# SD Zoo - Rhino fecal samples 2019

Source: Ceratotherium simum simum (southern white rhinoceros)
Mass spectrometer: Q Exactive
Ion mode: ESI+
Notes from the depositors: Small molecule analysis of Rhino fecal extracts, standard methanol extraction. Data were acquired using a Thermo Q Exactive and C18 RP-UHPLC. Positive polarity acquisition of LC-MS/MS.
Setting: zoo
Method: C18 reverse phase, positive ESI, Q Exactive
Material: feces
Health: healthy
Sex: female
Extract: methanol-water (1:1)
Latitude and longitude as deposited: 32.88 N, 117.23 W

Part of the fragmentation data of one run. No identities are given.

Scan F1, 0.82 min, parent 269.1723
<mz>50.9719 59.9679 70.0654 84.8720 89.0558 109.1018 154.9426 154.9563 169.0963 172.9525 250.8803 251.1393 269.1733</mz>
<intensity>7 7 10 9 8 10 13 10 9 12 14 16 100</intensity>

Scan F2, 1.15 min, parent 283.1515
<mz>61.9217 97.0761 101.0596 183.1131 197.1278 221.1517 265.1437 273.1980</mz>
<intensity>27 91 47 49 100 71 35 28</intensity>

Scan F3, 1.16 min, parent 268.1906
<mz>84.0810 194.1179 268.1906</mz>
<intensity>4 4 100</intensity>

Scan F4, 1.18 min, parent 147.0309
<mz>56.9653 84.0448 84.0808 91.0543 95.0161 97.0076 105.0697 105.9551 118.0653 119.0490 119.0856 122.0191 123.0223 123.9645 124.0150 128.0496 130.0287 142.0256 147.0308</mz>
<intensity>1 1 4 3 1 7 2 1 1 3 2 6 2 3 100 6 7 16 3</intensity>

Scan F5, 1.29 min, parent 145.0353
<mz>84.9599 97.0076 104.0086 117.0700 121.9666 122.0193 123.0224 127.0757 140.0299 143.0724 145.0355</mz>
<intensity>3 8 1 2 4 100 2 1 1 1 2</intensity>

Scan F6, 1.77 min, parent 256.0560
<mz>67.0453 82.0355 86.1143 92.0849 107.0492 140.0681 183.0312 187.0345 189.0502 215.2013 233.0110 239.9786 256.0557</mz>
<intensity>6 6 6 6 26 22 7 12 19 6 61 8 100</intensity>

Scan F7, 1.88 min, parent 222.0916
<mz>58.0657 72.0812 72.9377 102.0912 119.0491 163.0383 166.0855 172.1691 222.0918</mz>
<intensity>15 5 5 15 5 5 5 5 100</intensity>

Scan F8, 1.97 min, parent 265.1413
<mz>72.0811 177.0534 177.0664 203.0468 219.0770 221.0556 243.1346 247.0716 265.1404</mz>
<intensity>9 12 16 6 13 37 7 76 100</intensity>

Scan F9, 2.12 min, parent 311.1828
<mz>84.0810 201.0545 226.0544 311.1836</mz>
<intensity>7 11 6 100</intensity>

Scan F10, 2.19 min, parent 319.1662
<mz>194.8241 219.1130 290.0649 315.9561 319.1652</mz>
<intensity>6 17 6 5 100</intensity>

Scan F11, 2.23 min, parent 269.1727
<mz>51.4373 51.6928 57.3337 84.4579 104.3348 123.0415 135.8087 269.1727</mz>
<intensity>7 5 5 6 7 10 8 100</intensity>

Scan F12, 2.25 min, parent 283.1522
<mz>52.0128 89.0596 107.0492 123.0435 146.0596 150.0473 166.1211 188.0713 209.0791 234.7579 265.1408 283.1492</mz>
<intensity>5 7 10 14 8 8 7 8 8 9 9 100</intensity>

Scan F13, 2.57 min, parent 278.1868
<mz>56.9840 79.0546 81.0700 84.0809 86.0966 93.0698 95.0605 107.0854 112.0869 120.0808 121.1012 125.0054 131.0851 138.0666 147.0438 149.0957 260.1752 278.1842</mz>
<intensity>4 10 14 7 16 7 63 17 100 6 11 7 9 9 8 8 22 81</intensity>

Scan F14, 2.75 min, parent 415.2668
<mz>86.0966 103.0389 103.9531 113.8928 133.0858 156.0673 229.1208 397.2549 415.2670</mz>
<intensity>8 14 5 4 7 5 5 13 100</intensity>

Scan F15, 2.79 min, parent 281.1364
<mz>86.0605 107.0005 159.0343 195.0929 238.0947 263.0700 263.1765 281.1356</mz>
<intensity>6 7 8 11 7 18 12 100</intensity>

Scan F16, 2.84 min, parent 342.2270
<mz>70.0655 84.0808 86.0966 101.0597 113.8854 121.1017 144.9660 229.1548 280.1908 298.2014 306.2052 323.2059 324.2174 342.2305</mz>
<intensity>14 13 6 8 6 6 6 12 8 8 12 9 32 100</intensity>

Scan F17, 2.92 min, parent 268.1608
<mz>55.0185 70.0655 84.0809 103.1349 109.0135 109.1011 123.0436 133.0651 145.0644 205.0798 205.1211 250.0535 251.1749 268.1589</mz>
<intensity>8 11 9 9 9 12 20 12 9 10 10 28 22 100</intensity>

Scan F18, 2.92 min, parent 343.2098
<mz>52.0566 55.0547 70.0654 71.0132 81.8926 84.0809 95.0857 121.0645 138.0914 301.1914 324.2168 326.2350 343.2106</mz>
<intensity>4 5 7 4 5 6 7 6 6 5 9 7 100</intensity>

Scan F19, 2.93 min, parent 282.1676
<mz>67.0549 70.0655 81.0705 83.0856 93.0704 107.0492 111.0442 112.0868 121.1009 123.0433 131.0856 135.1164 145.1016 163.1121 181.0467 191.1072 209.0783 241.0687 255.1023 264.1684 274.1512 282.1672</mz>
<intensity>7 9 9 7 9 8 6 7 9 7 8 8 9 16 10 7 8 19 6 7 7 100</intensity>

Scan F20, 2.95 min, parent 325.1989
<mz>81.0700 81.0791 82.0652 83.0493 83.0858 84.0814 88.8822 93.0701 95.0856 101.0597 119.0858 123.0803 125.0966 126.0916 127.9235 181.0054 183.1232 193.0850 196.0800 211.7969 218.0338 227.7721 237.1089 241.1269 306.1689 306.2083 308.2223 325.2036</mz>
<intensity>13 6 6 9 7 7 6 10 11 11 7 10 9 10 7 7 6 7 7 7 7 6 16 7 9 8 18 100</intensity>

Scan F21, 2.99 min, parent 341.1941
<mz>55.0548 67.0549 84.0811 95.0852 100.0756 101.0597 113.0718 123.0431 181.0838 209.0788 235.1296 236.1657 324.2169 341.1941</mz>
<intensity>4 5 8 5 6 6 5 6 7 11 7 6 11 100</intensity>

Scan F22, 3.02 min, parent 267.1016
<mz>67.0546 81.0702 95.0491 95.0859 107.0492 107.0854 117.0699 119.0489 121.0286 121.0648 123.0440 131.0490 145.0649 161.0594 173.0600 179.0859 193.1011 197.0961 203.0860 207.0809 209.0783 210.0676 211.0749 219.0799 221.0964 224.0827 225.0912 226.0946 231.0800 239.1070 248.1262 248.1633 249.0908 249.1467 250.0941 267.0993</mz>
<intensity>3 3 3 2 39 2 4 5 2 3 5 7 16 3 5 9 2 5 3 26 2 9 2 2 26 2 81 6 3 13 4 2 41 5 2 100</intensity>

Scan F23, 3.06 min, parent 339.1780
<mz>80.9755 84.0809 105.0697 109.0649 118.8495 152.0709 154.0862 172.0967 209.0789 254.0738 321.1681 322.2000 339.1783</mz>
<intensity>3 4 3 4 3 4 5 5 4 3 9 5 100</intensity>

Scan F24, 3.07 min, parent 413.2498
<mz>66.9489 86.0967 193.8962 195.0992 197.1147 299.0557 307.3175 395.2440 413.2518</mz>
<intensity>2 3 3 5 6 4 2 4 100</intensity>

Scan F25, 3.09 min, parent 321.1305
<mz>69.0701 84.0812 145.0652 243.0260 303.1339 321.1318</mz>
<intensity>3 4 3 4 5 100</intensity>

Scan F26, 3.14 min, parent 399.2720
<mz>67.9934 70.0655 81.0925 84.0810 95.0855 101.0586 154.1003 176.1222 225.0604 381.1874 381.2630 399.2719</mz>
<intensity>2 3 2 3 2 2 2 2 3 3 4 100</intensity>

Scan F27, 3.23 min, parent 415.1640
<mz>171.0327 189.0437 209.0475 227.0590 228.0622 245.0698 246.0732 263.0804 264.0840 268.0846 397.1546 415.1639</mz>
<intensity>1 2 2 25 1 100 4 63 3 1 1 32</intensity>

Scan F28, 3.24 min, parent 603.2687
<mz>72.0454 76.0444 176.9142 227.0584 245.0695 246.0744 263.0802 266.3224 415.1638 416.1692 495.8229 499.1921</mz>
<intensity>4 4 4 13 82 5 61 5 100 12 6 6</intensity>

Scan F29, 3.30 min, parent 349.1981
<mz>53.9210 84.0809 96.1088 101.0595 141.9285 171.8963 225.0901 232.1702 234.7315 243.0849 250.1792 257.1320 286.1151 286.1936 291.9966 304.2021 327.0590 332.1469 349.1987</mz>
<intensity>2 2 2 2 3 2 4 5 3 2 6 2 2 3 2 4 3 3 100</intensity>

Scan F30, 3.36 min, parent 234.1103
<mz>69.0703 79.0546 81.0698 91.0545 93.0701 103.1130 105.0699 107.0488 107.0860 109.1015 117.0699 119.0856 121.0656 131.0860 133.1013 135.0802 147.1171 149.0961 157.1010 159.1164 164.1476 168.1390 173.0964 173.1325 175.1117 189.1277 215.1432 216.1473 234.1104</mz>
<intensity>4 4 5 4 8 3 8 3 6 3 5 5 3 5 7 7 5 6 5 4 4 3 4 7 4 7 9 5 100</intensity>

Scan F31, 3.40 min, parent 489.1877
<mz>73.9157 89.0596 149.1127 204.0630 325.9529 330.6518 489.1868</mz>
<intensity>5 7 7 11 7 7 100</intensity>

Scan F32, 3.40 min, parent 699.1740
<mz>56.9653 91.8701 204.0631 231.0331 249.0435 255.3154 267.0547 299.0956 307.0639 317.1058 325.0747 326.0792 343.0854 344.0891 361.0947 361.1732 362.1744 368.9962 369.0648 370.0684 387.0752 388.0791 403.3473 410.0924</mz>
<intensity>1 1 2 3 8 1 4 4 2 4 31 3 42 4 3 12 1 1 72 8 100 11 1 1</intensity>

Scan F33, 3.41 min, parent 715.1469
<mz>55.0049 61.9199 65.0312 197.8148 220.9890 223.1297 239.0001 295.0422 321.0220 323.0368 337.0155 339.0310 340.0374 341.0455 349.0151 355.0299 357.0422 359.0575 367.0266 368.0288 384.0430 385.0371 386.0393 403.0482 497.9046</mz>
<intensity>1 1 1 2 2 2 2 3 3 2 2 18 5 7 12 2 6 2 36 4 2 100 13 13 2</intensity>

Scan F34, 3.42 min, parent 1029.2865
<mz>105.0413 148.0728 153.0291 325.0743 329.8275 343.0848 369.0652 387.0752 388.0784 799.7573</mz>
<intensity>5 6 6 22 5 47 81 100 9 6</intensity>

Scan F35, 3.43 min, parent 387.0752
<mz>72.0812 81.0700 84.0810 98.0603 116.0699 123.0420 325.0747 343.0866 369.0636 387.0763</mz>
<intensity>71 37 44 50 38 50 49 70 100 98</intensity>

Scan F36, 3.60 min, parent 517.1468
<mz>81.9678 89.0599 133.0852 220.2275 296.1456 375.1655 447.6868 473.1561 517.1471</mz>
<intensity>3 8 4 3 3 4 3 12 100</intensity>

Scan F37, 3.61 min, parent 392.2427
<mz>70.0655 70.9296 87.0441 95.0494 123.0440 132.0803 149.0234 259.0861 260.0891 278.0979 288.1956 306.2072 339.0695 348.1418 375.2174 392.2462</mz>
<intensity>9 4 9 5 5 5 8 9 6 6 10 12 5 5 5 100</intensity>

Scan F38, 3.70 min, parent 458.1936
<mz>57.0286 93.0702 95.0858 116.1071 121.1016 132.0356 146.0925 183.0110 201.0207 217.1728 239.0370 257.0467 258.0563 273.0615 274.0619 275.0579 293.0682 326.2378 423.1248 440.1487 441.1560 458.1944</mz>
<intensity>2 2 2 3 4 2 5 3 4 3 4 14 3 4 7 100 7 3 6 8 8 88</intensity>

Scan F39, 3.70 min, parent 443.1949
<mz>101.0598 118.0861 140.0704 142.0866 160.0963 185.0481 188.1277 203.0589 223.0647 241.0747 242.0787 259.0854 260.0889 277.0961 278.0997 282.1007 295.1069 302.1971 425.1855 443.1954</mz>
<intensity>1 3 1 1 3 2 2 2 2 28 1 100 5 81 4 1 2 3 1 35</intensity>

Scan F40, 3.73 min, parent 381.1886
<mz>70.0656 71.0536 96.1129 127.0497 147.0441 174.1527 193.0835 295.2242 338.2317 363.1784 381.1880</mz>
<intensity>4 3 3 3 8 3 4 4 6 10 100</intensity>
